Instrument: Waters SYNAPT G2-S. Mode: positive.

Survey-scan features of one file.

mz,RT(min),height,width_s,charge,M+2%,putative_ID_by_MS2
221.079,3.49,2.6e3,12,-,-,
269.136,3.49,2.3e3,15,-,-,
223.095,3.49,2.1e3,15,-,-,
235.169,3.55,1.5e4,16,-,-,
118.065,3.55,1.4e4,16,-,-,
332.243,3.55,1.0e4,16,1,-,
253.179,3.55,8.1e3,16,-,-,
275.162,3.55,7.7e3,25,1,-,
130.050,3.55,7.0e3,16,-,-,
219.099,3.55,6.7e3,25,-,-,
147.078,3.55,3.1e3,36,-,-,
197.117,3.55,2.7e3,25,-,-,
179.106,3.55,2.0e3,20,-,-,
385.146,3.61,6.2e3,20,1,-,
267.121,3.61,4.3e3,28,-,-,
115.055,3.61,3.0e3,15,-,-,
205.086,3.61,2.6e3,15,-,-,
302.196,3.69,1.6e4,20,-,-,
130.065,3.69,4.9e3,23,-,-,
304.158,3.69,2.8e3,23,-,-,
274.202,3.74,4.1e3,28,-,-,
191.002,3.74,2.0e3,25,-,-,
131.049,3.82,1.2e5,13,-,-,
103.055,3.82,7.4e4,16,-,-,
483.146,3.82,1.1e4,21,1,-,
118.065,3.82,6.7e3,23,-,-,
269.136,3.82,4.1e3,16,-,-,
113.987,3.82,3.1e3,16,-,-,
383.131,3.82,2.6e3,21,1,32,
185.115,3.88,1.4e4,16,-,-,
425.144,3.88,5.0e3,16,1,-,
251.126,3.88,2.6e3,16,-,-,
481.130,3.88,2.5e3,16,-,-,
249.111,3.88,2.5e3,20,-,-,
407.132,3.88,2.0e3,16,-,-,
369.152,3.96,1.5e4,23,1,-,
105.034,3.96,3.1e3,16,-,-,
236.995,3.96,2.6e3,12,-,-,
233.077,3.96,2.5e3,25,-,-,
205.047,3.96,2.5e3,23,-,-,
161.060,3.96,2.3e3,25,-,-,
199.181,3.96,1.7e3,28,-,-,
275.162,4.02,1.1e4,16,-,-,
265.104,4.02,7.0e3,20,1,-,
235.169,4.02,4.2e3,28,-,-,
193.966,4.02,3.2e3,16,-,-,
207.982,4.02,2.8e3,15,-,-,
249.008,4.02,2.6e3,12,-,-,
221.961,4.02,2.5e3,20,-,-,
413.265,4.02,2.3e3,51,1,-,
217.159,4.02,2.1e3,16,-,-,
177.971,4.02,1.7e3,12,-,-,
235.094,4.08,2.2e3,16,-,-,
197.081,4.15,9.2e3,25,-,-,
333.129,4.15,2.1e3,28,-,-,
130.065,4.29,1.0e5,13,-,-,C9H8N+
473.198,4.29,1.7e3,23,-,-,
293.147,4.35,1.5e5,13,-,-,
271.165,4.35,8.3e4,13,-,-,
130.050,4.35,1.6e4,13,-,-,
129.066,4.35,8.2e3,13,-,-,
315.129,4.35,7.8e3,13,-,-,
328.211,4.35,6.2e3,16,1,-,
125.096,4.35,5.7e3,20,-,-,
185.024,4.35,3.5e3,13,-,-,
267.120,4.35,3.4e3,16,-,-,
309.121,4.35,3.4e3,13,-,-,
295.151,4.35,2.9e3,16,-,-,
429.172,4.43,3.7e4,15,-,-,
163.075,4.43,3.1e3,15,-,-,
253.141,4.43,2.5e3,23,-,-,
135.081,4.43,2.2e3,23,-,-,
269.135,4.48,1.8e4,24,-,-,
147.117,4.48,2.9e3,16,-,-,
293.137,4.48,2.2e3,20,-,-,
175.112,4.48,1.8e3,31,-,-,
193.122,4.48,1.7e3,20,-,-,
239.139,4.54,3.3e3,33,-,-,
203.109,4.54,2.8e3,15,-,-,
285.185,4.62,3.5e4,13,-,-,C19H25O2+
430.149,4.62,6.0e3,39,-,-,
163.075,4.76,5.0e3,16,-,-,
181.086,4.76,2.4e3,24,-,-,
121.065,4.81,2.8e3,16,-,-,
330.227,4.89,2.0e4,15,-,-,
369.151,4.89,7.3e3,20,-,-,
303.086,4.95,2.5e4,12,1,-,
267.120,4.95,1.8e4,15,1,-,
180.102,4.95,3.5e3,20,-,-,
209.118,4.95,1.9e3,20,-,-,
305.186,5.01,3.4e3,36,1,-,
283.086,5.01,1.9e3,12,-,-,
191.071,5.14,1.7e3,21,-,-,
149.023,5.22,3.2e3,20,-,-,
233.079,5.22,1.9e3,16,-,-,
286.201,5.28,3.4e5,13,-,-,
229.050,5.28,2.6e4,12,-,-,
227.128,5.28,1.2e4,13,-,-,
223.095,5.35,4.9e3,15,-,-,
331.209,5.35,4.5e3,20,1,-,
195.912,5.35,3.5e3,88,-,-,
239.060,5.35,1.7e3,23,-,-,
463.156,5.41,2.4e4,20,-,-,
151.076,5.41,9.4e3,12,-,-,
247.133,5.41,3.6e3,20,-,-,
113.964,5.41,3.0e3,152,-,-,
190.933,5.41,1.7e3,92,-,-,
137.988,5.47,2.8e3,152,-,-,
163.076,5.55,2.2e3,16,-,-,
267.120,5.55,2.1e3,16,-,-,
315.122,5.55,1.8e3,28,-,-,
328.212,5.60,4.8e3,12,1,-,
305.185,5.68,4.7e3,16,-,-,
286.202,5.74,1.2e4,13,-,-,
345.188,5.74,8.6e3,25,1,-,
297.167,5.74,3.3e3,20,-,-,
247.096,5.74,2.1e3,20,-,-,
130.065,5.82,1.4e4,25,-,-,C9H8N+
267.122,5.82,5.8e3,15,-,-,
269.136,5.88,7.7e3,25,-,-,
233.154,5.88,2.9e3,25,-,-,
330.227,5.94,5.8e4,15,-,-,
287.125,5.94,1.6e4,23,-,-,
255.090,5.94,9.1e3,20,-,-,
137.060,5.94,5.5e3,20,-,-,
180.102,5.94,5.5e3,15,-,-,
181.106,5.94,4.2e3,24,-,-,
135.117,5.94,4.1e3,28,-,-,
411.162,5.94,3.5e3,25,-,-,
107.086,5.94,2.8e3,15,-,-,
193.121,5.94,2.7e3,28,-,-,
235.132,5.94,2.3e3,15,-,-,
187.111,5.94,2.0e3,40,-,-,
201.127,5.94,2.0e3,24,-,-,
298.200,5.94,2.0e3,20,-,-,
223.095,5.94,1.9e3,28,-,-,
165.128,5.94,1.7e3,20,-,-,
372.237,6.02,9.2e3,12,-,-,
209.115,6.02,2.4e3,20,-,-,
308.185,6.07,9.8e4,17,-,-,
253.143,6.07,4.5e4,17,1,-,
275.125,6.07,1.7e4,17,-,-,
123.117,6.07,1.1e4,20,-,-,
249.111,6.07,9.5e3,17,-,-,
151.112,6.07,4.6e3,24,-,-,
219.102,6.07,3.9e3,17,-,-,
455.187,6.07,2.3e3,21,-,-,
263.090,6.07,2.1e3,28,-,-,
147.080,6.07,1.9e3,45,-,-,
310.201,6.15,6.8e5,24,1,-,C17H28NO4+
300.217,6.15,1.9e5,13,-,-,C16H30NO4+
288.217,6.15,2.5e4,25,1,-,
251.128,6.15,1.7e4,24,1,-,
273.110,6.15,8.7e3,24,-,-,
332.184,6.15,6.1e3,17,-,-,
566.264,6.15,6.1e3,13,-,-,
285.184,6.15,5.5e3,36,-,-,
263.126,6.15,3.7e3,20,-,-,
229.142,6.15,2.8e3,28,-,-,
131.086,6.15,2.6e3,29,-,-,
322.200,6.15,2.1e3,40,-,-,
449.177,6.15,2.0e3,17,-,-,
145.065,6.15,1.7e3,29,-,-,
330.168,6.15,1.7e3,24,-,-,
237.110,6.21,5.3e3,24,-,-,
393.224,6.21,3.9e3,17,-,-,
133.101,6.21,3.6e3,29,-,-,
149.096,6.21,3.5e3,29,-,-,
205.159,6.21,3.2e3,12,-,-,
247.094,6.21,3.0e3,29,-,-,
179.107,6.21,2.7e3,17,-,-,
139.112,6.21,2.1e3,24,-,-,
161.097,6.21,2.0e3,32,-,-,
105.070,6.21,1.8e3,65,-,-,
259.094,6.21,1.7e3,17,-,-,
329.211,6.29,1.1e4,32,-,-,
194.118,6.29,4.5e3,29,-,-,
490.264,6.29,4.1e3,15,-,-,
281.173,6.29,3.6e3,20,-,-,
281.135,6.29,2.6e3,20,-,-,
191.143,6.29,2.5e3,33,-,-,
375.214,6.29,2.3e3,29,-,-,
109.102,6.29,1.9e3,32,-,-,
209.153,6.29,1.7e3,25,-,-,
331.190,6.35,2.9e4,29,-,-,
358.258,6.35,1.8e4,20,1,-,
412.283,6.35,9.4e3,17,-,-,
396.271,6.35,7.7e3,20,-,-,
297.167,6.35,4.9e3,20,-,-,
121.101,6.35,4.9e3,29,-,-,
255.157,6.35,3.5e3,33,-,-,
233.116,6.35,3.5e3,42,-,-,
255.211,6.35,3.2e3,17,-,-,
235.132,6.35,2.7e3,54,-,-,
323.183,6.35,1.9e3,25,-,-,
239.091,6.35,1.9e3,25,-,-,
331.227,6.41,5.6e4,24,1,-,C21H31O3+
271.205,6.41,1.1e4,15,1,-,
276.160,6.41,8.7e3,33,-,-,
379.245,6.41,6.2e3,15,-,-,
